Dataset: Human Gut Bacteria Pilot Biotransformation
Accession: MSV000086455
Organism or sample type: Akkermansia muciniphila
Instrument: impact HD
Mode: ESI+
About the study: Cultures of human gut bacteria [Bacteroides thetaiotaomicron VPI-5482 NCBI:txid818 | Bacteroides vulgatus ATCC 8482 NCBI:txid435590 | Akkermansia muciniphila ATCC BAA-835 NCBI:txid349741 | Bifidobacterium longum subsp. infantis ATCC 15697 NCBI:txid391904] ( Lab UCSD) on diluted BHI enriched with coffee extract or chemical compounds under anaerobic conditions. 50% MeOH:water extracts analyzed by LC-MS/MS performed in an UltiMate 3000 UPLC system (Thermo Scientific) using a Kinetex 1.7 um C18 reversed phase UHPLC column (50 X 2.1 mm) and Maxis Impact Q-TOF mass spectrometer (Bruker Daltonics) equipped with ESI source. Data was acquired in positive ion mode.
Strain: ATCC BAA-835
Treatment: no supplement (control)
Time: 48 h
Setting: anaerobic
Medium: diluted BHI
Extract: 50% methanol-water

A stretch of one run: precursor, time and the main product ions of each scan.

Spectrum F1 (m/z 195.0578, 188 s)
68.9857	2
72.8815	3
83.0065	4
90.8956	7
98.9247	3
100.8934	4
110.0243	26
111.9386	2
122.9995	11
124.0014	3
130.9224	3
132.9167	16
138.0261	100
139.0300	5
142.9160	8
150.9301	19
168.9467	3
195.0578	26

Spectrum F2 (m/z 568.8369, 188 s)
70.0075	15
86.0435	10
129.0580	8
136.0343	6
183.1173	8
213.0602	29
215.1122	7
226.0948	22
229.1308	16
230.0885	100
231.0923	15
326.1940	7
337.0877	6
339.1878	9
359.1611	6
468.2397	33
469.2471	8
567.3004	9

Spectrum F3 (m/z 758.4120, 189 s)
70.0076	4
199.0784	9
217.1061	20
227.0771	24
229.0939	7
245.1048	14
247.1069	5
268.1450	11
326.1557	5
344.1683	100
345.1712	19
387.2278	4
415.2261	4
471.2193	4
491.2455	7
588.3013	32
589.3043	13
758.4141	6

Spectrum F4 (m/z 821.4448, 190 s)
155.0441	13
169.0991	57
215.1121	81
216.1158	11
272.1402	38
310.1945	10
338.1215	55
367.2250	12
385.2347	32
409.2000	43
410.2029	14
437.1953	100
438.1998	22
550.2845	45
551.2875	13
581.3636	21
607.3072	30
608.3113	9

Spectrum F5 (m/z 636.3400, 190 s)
70.0057	9
86.0417	5
116.0267	8
120.0360	17
136.0338	7
211.1163	4
233.1036	100
233.1404	25
234.1059	14
234.1447	7
261.1016	78
261.1375	21
262.1060	15
279.1152	27
358.1971	7
376.1745	49
377.1804	8
379.1900	4

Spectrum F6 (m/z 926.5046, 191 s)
169.1004	14
197.0985	18
245.0905	9
355.1477	10
373.1610	8
441.2474	9
455.2602	14
486.2660	11
554.3336	36
583.3232	29
584.3281	10
682.3944	75
683.3961	37
730.3826	9
827.4354	32
828.4400	9
923.0168	14
926.5044	100

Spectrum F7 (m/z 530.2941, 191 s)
70.0070	10
120.0365	7
127.0440	36
128.0475	2
155.0446	49
156.0488	4
183.1176	5
217.1079	4
229.1295	100
230.1336	13
245.1049	2
274.1358	3
284.1197	7
285.1238	1
302.1321	5
376.2124	3
399.1934	3
530.2954	2

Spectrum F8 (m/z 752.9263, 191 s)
215.1122	100
216.1158	9
226.0926	15
316.1708	19
340.1485	30
344.1669	25
425.2426	10
453.2391	31
454.2413	8
537.3015	8
540.2781	9
588.3022	12
635.3525	15
636.3450	11
638.3495	21
639.3560	12
653.3635	42
654.3652	15

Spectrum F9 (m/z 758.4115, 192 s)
70.0074	4
199.0772	8
215.1109	4
217.1067	19
227.0776	26
229.0935	5
245.1052	14
247.1071	6
268.1441	11
344.1675	100
345.1702	17
415.2254	4
471.2164	4
491.2455	8
588.3017	33
589.3063	12
659.3425	5
758.4119	8

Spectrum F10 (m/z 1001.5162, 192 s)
230.0882	8
233.1058	3
261.1019	4
337.2101	9
338.2104	2
341.1676	3
365.2050	18
366.2121	4
512.2830	3
594.3245	37
595.3266	11
596.3358	3
741.3971	6
744.4137	5
772.4088	14
773.4119	6
984.4822	3
1001.5150	100

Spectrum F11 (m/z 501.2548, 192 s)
70.0074	19
86.0432	19
120.0353	11
133.0204	11
136.0344	13
173.0945	20
183.1166	19
213.0600	21
215.1102	9
230.0884	100
231.0918	16
233.1057	14
245.1039	11
261.1029	18
301.1725	11
337.2101	22
340.1460	16
453.2378	10

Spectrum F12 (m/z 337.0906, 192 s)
70.0082	24
84.0268	48
98.9254	12
101.9010	14
110.0247	100
111.0295	11
116.9424	12
120.0359	33
129.0605	32
130.0453	28
147.0739	25
179.9303	12
197.9449	15
211.1555	10
244.1440	29
266.1399	28
292.9700	37
337.0902	26

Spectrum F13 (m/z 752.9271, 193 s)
215.1122	100
216.1151	11
226.0932	14
316.1706	14
340.1470	25
341.1505	8
425.2472	8
453.2382	35
454.2433	12
537.3005	8
540.2728	11
625.3684	7
635.3538	13
636.3426	10
638.3507	29
639.3552	12
653.3651	40
654.3629	16

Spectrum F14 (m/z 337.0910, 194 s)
70.0083	27
84.0277	20
110.0244	100
120.0361	14
129.0587	35
130.0436	12
134.9544	10
147.0743	32
198.0751	11
215.9565	14
217.1060	12
244.1438	31
248.1277	11
256.9410	10
266.1396	12
274.9581	15
292.9698	25
337.0894	26

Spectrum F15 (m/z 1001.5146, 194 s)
229.1257	4
230.0892	18
337.2109	11
338.2128	5
341.1650	7
365.2076	14
366.2095	5
484.2850	4
497.2697	5
594.3262	29
595.3273	8
741.3983	6
742.4155	6
744.4069	5
772.4073	16
773.4127	6
984.4868	4
1001.5181	100

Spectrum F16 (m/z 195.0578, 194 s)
70.9002	4
72.8799	4
83.0068	4
88.9168	3
90.8965	6
98.9246	2
108.9934	3
109.9416	2
110.0247	23
123.0004	14
130.9223	4
132.9174	21
138.0257	100
139.0285	7
142.9134	7
150.9324	20
168.9547	3
195.0584	21

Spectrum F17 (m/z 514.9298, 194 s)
70.0070	12
86.0427	6
120.0360	14
126.0127	8
136.0334	6
171.1154	36
173.0942	22
199.1161	11
217.1062	16
245.0906	100
246.0931	11
342.1675	20
343.1714	6
427.2590	15
455.2589	29
456.2631	7
472.2856	10
486.2643	9

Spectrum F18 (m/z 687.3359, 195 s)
70.0072	7
167.0465	6
184.0773	4
185.0587	4
189.0551	6
212.0757	16
217.0545	24
229.1299	100
230.1325	14
288.1005	12
309.1293	6
343.1847	5
428.2060	8
440.2421	24
441.2474	6
534.2169	16
535.2197	5
647.3054	8

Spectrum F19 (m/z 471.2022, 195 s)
70.0069	55
74.0035	25
83.9902	22
86.0426	20
120.0360	81
129.0238	27
159.0398	26
167.0449	17
171.0419	64
173.0252	15
185.0610	20
189.0566	48
212.0747	27
217.0555	100
229.1299	80
288.1004	16
382.1208	22
457.6764	19

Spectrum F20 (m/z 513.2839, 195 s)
70.0068	11
120.0360	11
171.1156	28
195.0812	7
199.1145	7
209.0645	6
217.1067	14
227.0777	7
245.0910	100
246.0946	13
342.1685	25
343.1725	6
358.1990	10
427.2630	12
455.2586	33
456.2654	10
472.2868	13
486.2671	9

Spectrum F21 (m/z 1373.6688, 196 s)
212.0746	17
229.1301	29
440.2434	83
441.2498	22
534.2200	14
553.3355	12
619.2759	8
647.3043	13
821.3365	20
822.3434	12
906.4267	14
916.4130	18
917.4193	8
934.4227	100
935.4266	43
936.4361	15
1145.5271	16
1373.6670	75

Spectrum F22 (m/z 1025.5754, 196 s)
245.0914	5
342.1683	9
373.1575	6
455.2588	11
472.2860	3
555.3231	3
583.3238	30
584.3277	12
585.3258	4
653.4020	9
682.4028	3
781.4658	37
782.4673	18
783.4724	4
827.4346	100
828.4387	47
829.4414	12
1025.5740	40

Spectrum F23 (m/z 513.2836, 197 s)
70.0074	16
86.0438	6
120.0363	14
171.1154	31
195.0803	8
199.1142	10
209.0650	6
217.1075	9
227.0779	9
245.0904	100
246.0961	10
342.1690	31
358.1994	11
427.2624	15
455.2597	34
456.2660	9
472.2863	12
486.2645	8

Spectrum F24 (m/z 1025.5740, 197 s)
245.0907	7
342.1680	9
355.1472	4
373.1606	8
455.2602	12
456.2592	4
555.3295	4
583.3231	33
584.3246	14
653.4004	7
682.3939	11
781.4662	40
782.4681	15
810.4022	4
827.4349	100
828.4379	49
829.4380	11
1025.5715	50

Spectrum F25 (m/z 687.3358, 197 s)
70.0074	9
183.1174	9
212.0763	17
217.0554	25
229.1289	100
230.1330	14
251.1273	14
288.0990	13
309.1298	9
323.1557	13
331.1470	19
395.2167	10
397.1618	12
428.2052	32
439.2822	12
440.2425	16
534.2203	12
685.3743	18

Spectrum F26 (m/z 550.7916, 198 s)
70.0066	8
133.0201	6
136.0346	21
155.0450	11
183.1178	12
213.0603	8
217.1075	10
230.0889	100
231.0890	11
235.1214	15
245.1062	10
252.1122	10
263.1202	9
337.0888	7
337.2084	28
365.2057	20
366.2085	5
399.1951	8

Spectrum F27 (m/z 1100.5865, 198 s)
217.1084	8
230.0869	13
245.1038	11
252.1117	6
337.2101	16
360.1836	8
365.2089	28
399.1941	7
440.2388	7
594.3241	100
595.3257	32
596.3254	6
609.3429	15
838.4502	42
839.4528	14
871.4763	17
872.4783	7
1100.5846	80

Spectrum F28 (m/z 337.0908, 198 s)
70.0082	26
84.0284	17
92.9941	11
98.9233	9
101.9015	14
110.0243	100
120.0369	18
129.0593	11
130.0432	23
147.0740	18
179.9326	14
197.9466	14
244.1417	35
252.9497	12
266.1421	11
274.9556	22
292.9702	14
337.0882	36

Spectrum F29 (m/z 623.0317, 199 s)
289.9246	5
331.9388	9
351.9465	8
353.9412	4
393.9601	15
413.9671	13
415.9634	16
455.9808	15
457.9782	7
475.9889	18
477.9838	34
478.9841	4
540.0038	92
541.0036	9
558.0131	31
559.0175	4
623.0323	100

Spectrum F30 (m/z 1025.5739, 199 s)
197.0970	14
342.1683	10
344.1698	17
455.2587	13
472.2347	11
554.3328	11
583.3207	47
584.3253	13
654.3999	11
682.3925	62
683.3975	25
684.4001	8
781.4669	22
827.4333	60
828.4354	19
829.4452	10
926.5021	13
1025.5747	100

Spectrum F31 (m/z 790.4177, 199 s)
120.0363	10
136.0349	6
155.0451	9
229.1294	42
230.1327	6
233.1036	16
245.1047	11
261.1017	18
286.1568	25
383.2187	100
384.2209	21
408.1833	12
505.2455	5
530.2940	14
531.3005	7
562.2665	7
627.3506	8
790.4186	76

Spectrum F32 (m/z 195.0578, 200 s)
70.8989	4
72.8798	3
80.9903	4
83.0075	7
90.8960	10
110.0243	22
119.9164	3
122.9988	17
132.9173	22
138.0261	100
139.0319	4
142.9169	6
148.9343	4
150.9308	27
151.9627	3
168.9454	4
173.9505	3
195.0573	30

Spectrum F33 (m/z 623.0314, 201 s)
289.9237	6
290.9096	4
331.9386	10
351.9459	7
353.9420	6
393.9595	16
413.9692	11
415.9631	10
455.9806	15
457.9742	4
475.9882	20
477.9851	29
478.9830	4
540.0031	82
541.0030	9
558.0156	29
559.0206	5
623.0322	100

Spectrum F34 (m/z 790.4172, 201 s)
120.0369	10
136.0347	7
155.0453	8
217.1054	6
229.1291	49
230.1330	6
233.1022	14
245.1073	9
261.1042	21
286.1581	21
383.2186	100
384.2213	23
408.1806	9
530.2959	13
531.2961	5
562.2637	9
627.3537	7
790.4160	77

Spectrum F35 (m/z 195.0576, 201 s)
70.8988	5
72.8798	7
83.0064	5
90.8975	7
98.9269	3
108.9925	4
110.0244	19
111.0306	3
122.9983	14
129.9523	4
130.9230	3
132.9156	20
138.0258	100
139.0276	7
142.9147	5
150.9319	22
155.9393	5
195.0570	26

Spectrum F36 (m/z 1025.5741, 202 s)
197.0997	10
344.1685	9
454.2248	6
455.2563	13
472.2335	9
554.3345	14
583.3270	27
584.3275	12
654.4001	7
682.3929	58
683.3963	26
684.3918	6
827.4346	8
828.4470	10
829.4573	6
926.5002	17
927.5119	11
1025.5763	100

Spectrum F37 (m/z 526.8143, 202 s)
70.0070	9
86.0444	7
120.0369	7
155.0443	11
169.1003	6
183.1176	13
197.0971	6
229.1298	100
230.1325	18
314.1791	6
325.1947	6
376.2083	7
376.7109	6
398.7362	6
410.2420	6
441.7604	7
442.2585	12
523.3337	7

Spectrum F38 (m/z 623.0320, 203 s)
289.9247	5
290.9060	4
331.9384	10
351.9470	7
353.9408	5
393.9594	18
413.9683	14
415.9635	13
455.9807	17
457.9770	6
475.9879	21
477.9834	35
540.0026	86
541.0042	11
558.0135	34
623.0323	100

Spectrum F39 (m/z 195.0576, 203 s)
72.8803	3
83.0061	7
90.8954	5
98.9275	4
100.8944	2
108.9920	4
110.0247	17
111.0149	2
111.9396	3
122.9986	11
132.9169	20
138.0262	100
139.0297	7
142.9134	4
148.9366	3
150.9300	17
155.9362	3
195.0581	23

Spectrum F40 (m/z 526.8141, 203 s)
70.0069	11
86.0431	11
110.0225	7
129.0620	7
155.0433	4
169.0975	5
171.0795	5
183.1162	8
211.1137	4
229.1297	100
230.1327	9
268.1469	6
327.6763	5
398.7340	5
410.2433	7
441.7556	9
442.2624	8
524.3342	4

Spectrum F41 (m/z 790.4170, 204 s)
120.0374	8
127.0430	6
136.0362	6
155.0448	6
217.1102	7
229.1268	47
233.0993	9
245.1035	7
261.1028	18
262.1013	5
286.1624	19
383.2186	100
384.2221	31
390.1665	5
408.1862	9
530.2977	10
628.3562	7
790.4161	66

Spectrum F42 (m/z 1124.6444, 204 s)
342.1661	11
344.1681	11
454.2247	5
455.2573	13
472.2345	11
472.2855	4
583.3228	40
584.3259	16
653.4053	9
682.3932	6
781.4664	49
782.4706	24
783.4661	7
827.4366	6
926.5049	100
927.5085	54
928.5093	16
1124.6433	56

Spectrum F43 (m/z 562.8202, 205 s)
70.0070	30
171.1158	89
199.0780	67
199.1153	47
217.1063	26
227.0769	89
229.0928	31
245.1006	34
292.1482	26
326.1552	23
342.1684	59
344.1676	100
427.2628	24
455.2603	67
456.2647	25
472.2872	40
486.2681	23
555.3295	32

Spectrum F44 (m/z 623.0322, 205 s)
289.9258	4
331.9381	7
351.9467	5
353.9417	4
393.9613	13
413.9673	9
415.9632	10
455.9801	14
457.9770	5
475.9869	15
477.9841	28
540.0037	78
541.0062	10
558.0134	29
623.0322	100

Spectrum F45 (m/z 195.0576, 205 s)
83.0058	5
90.8961	5
98.9252	3
100.8920	3
110.0251	21
111.0097	3
111.9382	4
122.9992	18
132.9163	19
138.0260	100
139.0285	9
142.9148	8
148.9316	3
150.9306	14
153.9432	3
155.9376	5
168.9436	4
195.0580	27

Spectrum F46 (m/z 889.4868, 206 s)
155.0440	4
217.1070	11
229.1297	22
235.1204	5
245.1056	11
263.1176	9
286.1560	10
360.1794	9
365.2078	4
383.2184	100
384.2215	22
385.2277	4
399.1948	4
507.2595	5
530.2941	4
627.3507	40
628.3558	14
889.4874	20

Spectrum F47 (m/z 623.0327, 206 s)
289.9235	5
291.9199	4
329.9443	4
331.9391	9
351.9464	7
353.9435	5
393.9608	17
413.9675	12
415.9636	15
455.9789	14
457.9742	6
475.9877	18
477.9830	31
478.9859	5
540.0027	84
541.0031	10
558.0135	30
623.0317	100

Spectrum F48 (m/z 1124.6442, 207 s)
342.1694	9
344.1668	9
455.2577	12
472.2315	10
583.3210	36
584.3234	14
585.3267	4
653.4064	8
682.3912	4
781.4628	47
782.4656	20
783.4662	5
827.4319	5
926.5035	100
927.5081	51
928.5089	16
929.5078	5
1124.6449	52

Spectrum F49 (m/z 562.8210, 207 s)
70.0058	24
118.0413	20
120.0364	30
171.1159	100
199.0789	43
199.1167	46
217.1059	23
227.0798	61
229.0942	32
230.0893	25
245.0966	29
292.1480	31
342.1668	54
344.1673	90
455.2597	72
456.2603	28
472.2858	49
555.3302	28

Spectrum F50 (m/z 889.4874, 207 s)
217.1055	7
229.1291	26
235.1193	3
245.1064	11
263.1168	9
286.1577	9
337.2139	4
360.1771	10
383.2185	100
384.2219	15
385.2227	3
399.1932	4
408.1829	3
530.2965	8
627.3507	34
628.3511	12
790.4155	3
889.4900	17

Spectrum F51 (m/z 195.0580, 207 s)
70.9013	3
71.8960	3
72.8799	4
83.0071	4
90.8956	11
98.0102	4
108.9123	3
108.9933	5
110.0241	28
111.9387	3
123.0001	14
132.9173	26
133.9190	3
138.0258	100
139.0292	7
150.9306	33
168.9449	3
195.0579	46

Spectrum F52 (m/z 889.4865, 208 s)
217.1077	8
229.1303	18
235.1190	4
245.1049	9
263.1158	11
286.1560	6
360.1779	10
383.2183	100
384.2203	16
385.2209	4
399.1930	8
507.2613	4
530.2946	6
627.3483	36
628.3542	11
661.3268	4
790.4139	4
889.4855	15

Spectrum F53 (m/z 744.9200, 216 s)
70.0065	8
169.0995	43
171.0789	7
197.1004	13
211.1143	7
229.1275	100
310.1910	11
338.1208	51
339.1228	9
409.2038	29
410.1993	7
428.1951	9
437.1974	56
438.1947	12
527.3202	9
530.2957	9
550.2885	11
551.2859	10

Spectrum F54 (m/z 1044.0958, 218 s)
245.0898	100
246.0936	15
308.1775	3
342.1666	8
373.1628	8
455.2596	8
472.2824	4
486.2533	3
583.3238	19
584.3263	8
638.3422	4
827.4344	33
828.4395	24
829.4418	5
865.4833	7
926.5084	3
1032.6266	7
1033.6174	4

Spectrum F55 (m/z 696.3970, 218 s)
70.0069	9
83.9919	9
86.0438	10
200.1105	49
228.1036	11
245.0923	100
246.0960	17
308.1838	9
331.1480	17
342.1683	17
343.1722	8
427.2581	8
428.2058	20
455.2570	9
472.2848	8
583.3226	42
584.3250	14
638.3588	13

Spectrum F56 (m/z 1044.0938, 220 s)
245.0900	100
246.0947	12
247.0912	3
342.1674	4
355.1493	4
356.1303	3
373.1608	9
427.2640	3
455.2571	5
583.3244	25
584.3236	9
638.3445	4
827.4329	30
828.4376	21
829.4362	9
865.4803	5
1032.6208	6
1033.6234	4

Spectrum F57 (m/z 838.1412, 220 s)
226.0935	6
245.0893	100
246.0939	8
296.1758	5
340.1471	8
342.1672	9
427.2686	5
453.2422	14
455.2630	13
540.2728	4
583.3194	33
584.3276	14
635.3533	7
636.3475	7
638.3528	12
653.3692	19
654.3709	7
827.4358	18

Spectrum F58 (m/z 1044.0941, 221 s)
245.0893	100
246.0974	7
308.1763	4
342.1658	6
355.1474	7
356.1328	5
373.1619	10
455.2575	7
456.2626	5
486.2592	6
583.3209	24
584.3239	11
827.4358	51
828.4405	24
829.4388	6
865.4761	5
1032.6129	14
1033.6241	6

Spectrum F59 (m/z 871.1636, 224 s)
199.0801	8
227.0784	31
229.0941	7
340.1469	13
342.1667	17
344.1687	100
345.1712	15
425.2418	8
453.2414	18
455.2590	15
472.2818	8
583.3224	41
584.3210	19
635.3461	9
636.3574	14
638.3483	14
653.3641	26
654.3644	13

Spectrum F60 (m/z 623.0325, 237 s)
269.9165	4
289.9250	5
291.9201	5
331.9395	10
351.9477	7
393.9604	17
413.9680	11
415.9616	11
455.9813	16
457.9734	5
475.9877	18
477.9824	36
540.0032	90
541.0031	10
558.0147	27
623.0329	100
